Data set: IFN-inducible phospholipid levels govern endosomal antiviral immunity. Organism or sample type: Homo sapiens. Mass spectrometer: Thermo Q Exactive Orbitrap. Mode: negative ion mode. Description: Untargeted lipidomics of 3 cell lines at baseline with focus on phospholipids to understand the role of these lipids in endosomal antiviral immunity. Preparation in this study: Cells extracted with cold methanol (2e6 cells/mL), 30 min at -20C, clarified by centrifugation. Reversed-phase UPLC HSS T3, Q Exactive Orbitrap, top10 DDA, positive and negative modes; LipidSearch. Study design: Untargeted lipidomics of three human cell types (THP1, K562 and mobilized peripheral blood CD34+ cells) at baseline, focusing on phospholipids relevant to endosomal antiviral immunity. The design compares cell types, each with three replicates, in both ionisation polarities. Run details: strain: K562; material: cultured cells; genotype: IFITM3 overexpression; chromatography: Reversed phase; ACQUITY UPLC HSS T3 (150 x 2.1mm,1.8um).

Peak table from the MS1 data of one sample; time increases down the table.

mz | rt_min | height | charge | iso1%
164.082 | 16.43 | 1.4e4 | - | -
174.947 | 16.44 | 4.0e3 | - | -
231.126 | 16.45 | 3.9e3 | - | -
1465.970 | 16.46 | 4.0e3 | - | -
217.009 | 16.53 | 3.8e3 | - | -
193.087 | 16.54 | 4.6e3 | - | -
175.029 | 16.55 | 4.6e3 | - | -
150.889 | 16.55 | 3.7e3 | - | -
179.102 | 16.56 | 4.7e3 | - | -
480.987 | 16.56 | 3.8e3 | - | -
220.110 | 16.58 | 4.1e3 | - | -
160.976 | 16.58 | 3.7e3 | - | -
164.083 | 16.59 | 1.6e4 | - | -
191.094 | 16.59 | 4.7e3 | - | -
211.145 | 16.60 | 4.4e3 | - | -
198.114 | 16.63 | 4.2e3 | - | -
160.976 | 16.65 | 4.9e3 | - | -
458.922 | 16.67 | 3.7e3 | - | -
1365.977 | 16.68 | 5.4e3 | - | -
200.904 | 16.68 | 3.7e3 | - | -
193.098 | 16.70 | 3.8e3 | - | -
164.083 | 16.71 | 1.4e4 | - | -
463.014 | 16.71 | 3.9e3 | - | -
255.247 | 16.73 | 4.9e3 | - | -
203.905 | 16.73 | 4.3e3 | - | -
224.141 | 16.73 | 3.8e3 | - | -
160.935 | 16.77 | 1.7e4 | - | -
1380.999 | 16.77 | 3.8e3 | - | -
249.150 | 16.80 | 3.9e3 | - | -
210.932 | 16.83 | 4.1e3 | - | -
342.968 | 16.83 | 3.9e3 | - | -
418.883 | 16.86 | 4.1e3 | - | -
237.150 | 16.87 | 4.1e3 | - | -
265.218 | 16.94 | 3.8e3 | - | -
